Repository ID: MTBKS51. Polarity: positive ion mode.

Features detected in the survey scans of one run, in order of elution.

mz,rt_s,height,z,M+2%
400.400,850,4.5e1,-,-
447.381,850,3.6e1,-,-
428.423,850,9.3e1,-,-
538.528,850,7.4e1,-,-
604.580,850,6.6e1,-,-
659.509,850,5.8e1,-,-
568.575,850,5.0e1,-,-
454.430,851,1.2e2,-,-
519.469,851,4.2e1,-,-
526.547,851,4.1e1,-,-
396.353,851,7.6e1,-,-
141.963,851,6.1e1,-,-
498.504,851,4.7e1,-,-
616.585,851,3.9e1,-,-
551.541,852,5.5e1,-,-
554.565,852,5.5e1,-,-
409.363,852,4.7e1,-,-
413.399,852,4.1e1,-,-
505.464,852,3.9e1,-,-
508.490,852,9.5e1,-,-
524.520,852,8.7e1,-,-
576.548,852,7.8e1,-,-
475.415,852,6.3e1,-,-
540.449,852,4.9e1,-,-
149.959,852,4.4e1,-,-
444.362,852,4.1e1,-,-
678.258,852,3.9e1,-,-
482.428,853,1.7e2,-,-
440.429,853,1.6e2,-,-
661.231,853,9.2e1,-,-
594.591,853,6.5e1,-,-
421.354,853,5.7e1,-,-
503.448,853,4.7e1,-,-
411.382,853,4.5e1,-,-
526.437,853,1.5e2,1,-
508.483,853,1.0e2,-,-
522.505,853,8.8e1,-,-
434.387,853,8.2e1,-,-
460.393,853,7.4e1,-,-
560.516,853,6.6e1,-,-
584.488,853,5.9e1,-,-
455.431,853,5.6e1,-,-
489.426,853,5.6e1,-,-
539.533,853,4.4e1,-,-
519.479,853,4.2e1,-,-
593.589,853,3.9e1,-,-
614.501,854,1.5e2,-,-
408.368,854,9.0e1,-,-
479.441,854,7.7e1,-,-
165.994,854,5.4e1,-,-
575.533,854,4.0e1,-,-
145.962,854,3.7e1,-,-
506.472,854,1.0e2,-,-
536.523,854,9.9e1,-,-
560.525,854,7.7e1,-,-
622.627,854,5.0e1,-,-
561.517,854,4.3e1,-,-
397.359,854,3.8e1,-,-
465.425,855,1.1e2,-,-
472.404,855,6.0e1,-,-
558.499,855,5.9e1,-,-
421.363,855,5.9e1,-,-
632.612,855,5.3e1,-,-
520.484,855,8.8e1,-,-
546.498,855,8.4e1,-,-
574.535,855,8.1e1,-,-
463.412,855,8.0e1,-,-
582.602,855,5.2e1,-,-
615.480,855,5.1e1,-,-
380.339,855,4.0e1,-,-
526.441,856,1.5e2,-,-
616.577,856,6.2e1,-,-
487.397,856,6.1e1,-,-
608.606,856,6.0e1,-,-
661.235,856,5.8e1,-,-
435.375,856,4.8e1,-,-
422.384,856,1.0e2,-,-
396.359,856,7.5e1,-,-
596.600,856,6.2e1,-,-
620.617,856,5.9e1,-,-
356.387,856,5.1e1,-,-
586.531,856,5.0e1,-,-
511.504,856,4.3e1,-,-
616.590,856,3.8e1,-,-
556.471,857,7.2e1,-,-
486.410,857,6.7e1,-,-
517.457,857,3.8e1,-,-
570.468,857,1.6e2,1,-
560.517,857,7.5e1,-,-
493.460,857,5.7e1,-,-
535.513,857,4.8e1,-,-
577.554,857,4.3e1,-,-
536.513,858,1.1e2,-,-
549.522,858,5.7e1,-,-
144.990,858,4.3e1,-,-
501.430,858,4.3e1,-,-
165.991,858,4.2e1,-,-
485.384,858,4.2e1,-,-
400.402,858,3.9e1,-,-
702.537,858,8.4e1,-,-
512.423,858,7.0e1,-,-
421.360,858,6.0e1,-,-
505.454,858,4.9e1,-,-
579.569,858,4.8e1,-,-
409.367,858,4.6e1,-,-
499.405,858,4.3e1,-,-
473.395,858,3.8e1,-,-
414.413,859,8.2e1,-,-
542.457,859,7.7e1,1,-
487.383,859,5.4e1,-,-
549.530,859,4.8e1,-,-
377.326,859,4.2e1,-,-
445.351,859,3.8e1,-,-
241.890,859,3.8e1,-,-
458.385,859,3.7e1,-,-
437.395,859,7.7e1,-,-
491.445,859,7.2e1,-,-
608.616,859,7.1e1,1,-
509.476,859,5.3e1,-,-
461.395,859,5.1e1,-,-
568.586,859,4.9e1,-,-
513.438,859,4.3e1,-,-
516.449,860,8.0e1,-,-
540.555,860,6.6e1,-,-
602.569,860,6.4e1,-,-
746.569,860,6.0e1,-,-
537.518,860,5.5e1,-,-
567.563,860,5.0e1,-,-
507.476,860,5.0e1,-,-
634.618,860,4.6e1,-,-
630.583,860,4.6e1,-,-
429.432,860,4.2e1,-,-
473.381,860,4.2e1,-,-
575.545,860,3.8e1,-,-
510.505,860,8.5e1,-,-
544.481,860,6.8e1,-,-
540.452,860,6.5e1,-,-
525.514,860,6.2e1,-,-
565.549,860,5.6e1,-,-
535.497,860,4.5e1,-,-
572.488,861,9.5e1,-,-
560.527,861,8.5e1,-,-
427.409,861,7.9e1,-,-
500.433,861,7.5e1,-,-
158.974,861,5.0e1,-,-
335.285,861,3.8e1,-,-
153.960,861,3.7e1,-,-
141.963,861,6.2e1,-,-
489.432,861,6.2e1,-,-
435.374,861,6.0e1,-,-
356.393,861,4.7e1,-,-
377.332,861,4.4e1,-,-
659.510,861,4.2e1,-,-
614.489,862,1.1e2,-,-
141.991,862,6.1e1,-,-
406.350,862,4.7e1,-,-
496.407,862,4.5e1,-,-
628.584,862,4.3e1,-,-
432.366,863,4.7e1,-,-
366.329,863,4.0e1,-,-
455.444,863,7.7e1,-,-
622.632,863,5.8e1,-,-
644.610,863,4.9e1,-,-
498.501,863,4.3e1,-,-
660.641,863,3.9e1,-,-
186.985,864,9.9e1,-,-
518.471,864,8.9e1,-,-
500.424,864,6.7e1,-,-
586.526,864,6.6e1,-,-
409.361,864,5.0e1,-,-
484.392,864,1.1e2,-,-
472.392,864,5.4e1,-,-
458.376,864,4.4e1,-,-
567.571,865,5.5e1,-,-
473.394,865,4.9e1,-,-
598.539,865,4.9e1,-,-
149.956,865,3.9e1,-,-
528.432,865,1.2e2,-,-
474.413,865,1.1e2,-,-
604.587,865,8.1e1,-,-
421.358,865,7.1e1,-,-
495.479,865,5.0e1,-,-
589.555,865,4.9e1,-,-
284.920,865,4.4e1,-,-
612.558,865,4.2e1,-,-
482.440,866,2.0e2,-,-
576.546,866,1.2e2,-,-
425.400,866,7.0e1,-,-
420.367,866,5.9e1,-,-
607.601,866,4.5e1,-,-
617.592,866,3.8e1,-,-
455.436,866,8.9e1,-,-
463.418,866,8.9e1,-,-
519.469,866,6.0e1,-,-
419.345,866,4.4e1,-,-
149.027,866,4.2e1,-,-
413.396,866,3.8e1,-,-
384.364,866,3.8e1,-,-
530.476,867,8.6e1,-,-
437.395,867,8.3e1,-,-
503.451,867,6.0e1,-,-
443.342,867,5.1e1,-,-
447.376,867,5.0e1,-,-
655.274,867,4.9e1,-,-
575.532,867,4.5e1,-,-
444.357,867,4.3e1,-,-
556.465,867,8.2e1,-,-
544.491,867,7.1e1,-,-
526.542,867,6.5e1,-,-
630.591,867,6.0e1,-,-
515.443,867,5.0e1,-,-
540.548,868,8.9e1,1,-
398.379,868,6.4e1,-,-
400.399,868,5.2e1,-,-
432.363,868,5.1e1,-,-
367.199,868,4.9e1,-,-
619.596,868,4.9e1,-,-
501.435,868,4.8e1,-,-
428.429,868,1.2e2,-,-
578.559,868,1.2e2,-,-
529.447,868,7.1e1,-,-
425.395,868,6.9e1,-,-
527.435,868,5.9e1,-,-
581.586,868,5.3e1,-,-
659.521,868,4.5e1,-,-
380.331,868,4.4e1,-,-
406.350,868,4.3e1,-,-
500.437,869,8.2e1,-,-
525.513,869,5.8e1,-,-
603.566,869,3.8e1,-,-
550.534,869,1.4e2,-,-
377.325,869,4.2e1,-,-
541.448,869,4.1e1,-,-
703.533,869,3.7e1,-,-
426.413,870,1.8e2,-,-
409.363,870,5.2e1,-,-
433.359,870,5.0e1,-,-
497.494,870,6.1e1,-,-
646.629,870,5.8e1,-,-
484.390,871,1.2e2,-,-
542.461,871,8.0e1,-,-
284.913,871,4.5e1,-,-
568.576,871,7.7e1,1,-
517.458,871,6.7e1,-,-
498.508,871,6.6e1,-,-
621.616,871,4.8e1,-,-
589.545,871,4.8e1,-,-
647.623,871,3.9e1,-,-
367.194,872,6.4e1,-,-
660.649,872,5.2e1,-,-
429.426,872,3.8e1,-,-
550.532,872,1.5e2,1,-
607.592,872,4.7e1,-,-
662.657,872,4.4e1,-,-
497.417,872,3.7e1,-,-
435.383,873,5.3e1,-,-
589.560,873,4.7e1,-,-
433.364,873,4.3e1,-,-
541.547,873,3.7e1,-,-
591.573,873,5.6e1,-,-
411.374,873,5.6e1,-,-
458.387,873,5.2e1,-,-
635.627,873,3.9e1,-,-
407.350,873,3.8e1,-,-
522.502,874,1.5e2,-,-
584.507,874,8.4e1,-,-
565.554,874,7.0e1,-,-
571.469,874,6.3e1,-,-
445.346,874,5.5e1,-,-
461.401,874,5.2e1,-,-
284.922,874,4.4e1,-,-
460.397,874,9.2e1,-,-
470.473,874,9.1e1,-,-
449.397,874,7.0e1,-,-
421.365,874,6.5e1,-,-
141.989,875,9.2e1,-,-
498.406,875,7.7e1,-,-
646.625,875,5.8e1,-,-
561.524,875,5.7e1,-,-
137.969,875,3.8e1,-,-
439.412,875,1.1e2,-,-
446.378,875,7.7e1,-,-
141.963,875,6.0e1,-,-
432.366,875,5.2e1,-,-
158.967,875,4.4e1,-,-
486.413,876,8.6e1,-,-
540.448,876,7.2e1,-,-
676.675,876,3.8e1,-,-
418.347,876,3.7e1,-,-
491.443,876,1.3e2,-,-
592.584,876,1.2e2,-,-
460.394,876,8.7e1,-,-
396.355,876,8.1e1,-,-
610.625,876,6.1e1,-,-
528.439,877,1.3e2,-,-
580.581,877,1.3e2,-,-
530.470,877,1.2e2,-,-
540.554,877,9.2e1,-,-
457.459,877,5.2e1,-,-
422.378,877,1.1e2,-,-
616.572,877,9.6e1,-,-
632.608,877,9.4e1,-,-
461.391,877,5.8e1,-,-
654.601,877,4.1e1,-,-
437.397,878,9.3e1,-,-
586.516,878,9.1e1,-,-
489.425,878,8.6e1,-,-
535.501,878,8.3e1,-,-
589.549,878,6.1e1,-,-
656.606,878,5.1e1,-,-
543.475,878,5.1e1,-,-
611.638,878,3.7e1,-,-
477.431,878,1.1e2,-,-
408.365,878,8.7e1,-,-
447.373,878,6.3e1,-,-
595.602,878,5.8e1,-,-
621.609,878,5.3e1,-,-
635.615,878,5.3e1,-,-
459.376,878,4.5e1,-,-
631.594,878,4.5e1,-,-
406.348,878,3.9e1,-,-
469.457,879,9.9e1,-,-
512.424,879,9.0e1,-,-
568.581,879,8.4e1,1,-
637.313,879,6.8e1,-,-
487.408,879,6.5e1,-,-
511.510,879,6.1e1,-,-
499.401,879,4.6e1,-,-
241.893,879,4.0e1,-,-
455.446,879,1.2e2,-,-
608.607,879,1.2e2,-,-
500.426,879,1.0e2,-,-
186.983,879,9.1e1,-,-
412.393,879,8.7e1,-,-
498.409,879,8.7e1,-,-
610.633,879,6.6e1,-,-
411.371,879,6.4e1,-,-
443.449,879,6.0e1,-,-
398.378,879,5.9e1,-,-
313.912,879,5.3e1,-,-
400.397,879,5.2e1,-,-
617.589,879,5.2e1,-,-
746.573,879,5.2e1,-,-
458.468,879,4.0e1,-,-
424.393,880,1.7e2,-,-
439.415,880,1.0e2,-,-
472.404,880,7.0e1,-,-
525.525,880,6.8e1,-,-
527.440,880,6.5e1,-,-
427.415,880,6.3e1,-,-
640.579,880,5.1e1,-,-
558.506,880,9.2e1,1,-
633.614,880,4.8e1,-,-
430.440,880,4.7e1,-,-
562.534,881,1.6e2,-,-
600.543,881,1.1e2,-,-
557.480,881,6.1e1,-,-
515.445,881,5.3e1,-,-
397.352,881,5.2e1,-,-
158.971,881,5.0e1,-,-
647.613,881,4.0e1,-,-
654.582,881,3.8e1,-,-
475.410,881,8.4e1,-,-
419.343,881,4.7e1,-,-
256.270,882,1.5e2,-,-
622.619,882,8.7e1,-,-
475.417,882,8.6e1,-,-
549.523,882,7.9e1,-,-
607.600,882,7.2e1,-,-
571.485,882,7.1e1,-,-
612.545,882,5.8e1,-,-
596.514,882,4.4e1,-,-
368.320,882,3.7e1,-,-
472.491,882,3.7e1,-,-
505.460,882,1.2e2,-,-
473.400,882,6.1e1,-,-
603.571,882,5.3e1,-,-
631.612,882,4.7e1,-,-
443.350,882,4.5e1,-,-
542.568,882,4.4e1,-,-
384.369,882,4.2e1,-,-
637.649,882,4.1e1,-,-
498.401,883,8.5e1,-,-
529.459,883,7.8e1,-,-
624.641,883,5.9e1,-,-
391.291,883,5.5e1,-,-
674.650,883,4.9e1,-,-
443.342,883,4.6e1,-,-
527.547,883,4.6e1,-,-
524.519,883,1.6e2,-,-
551.532,883,8.9e1,-,-
567.569,883,8.4e1,-,-
511.507,883,6.9e1,-,-
366.325,883,5.8e1,-,-
462.414,884,1.9e2,-,-
426.416,884,1.5e2,-,-
588.551,884,1.3e2,-,-
505.467,884,1.3e2,-,-
186.987,884,1.1e2,-,-
439.407,884,1.0e2,-,-
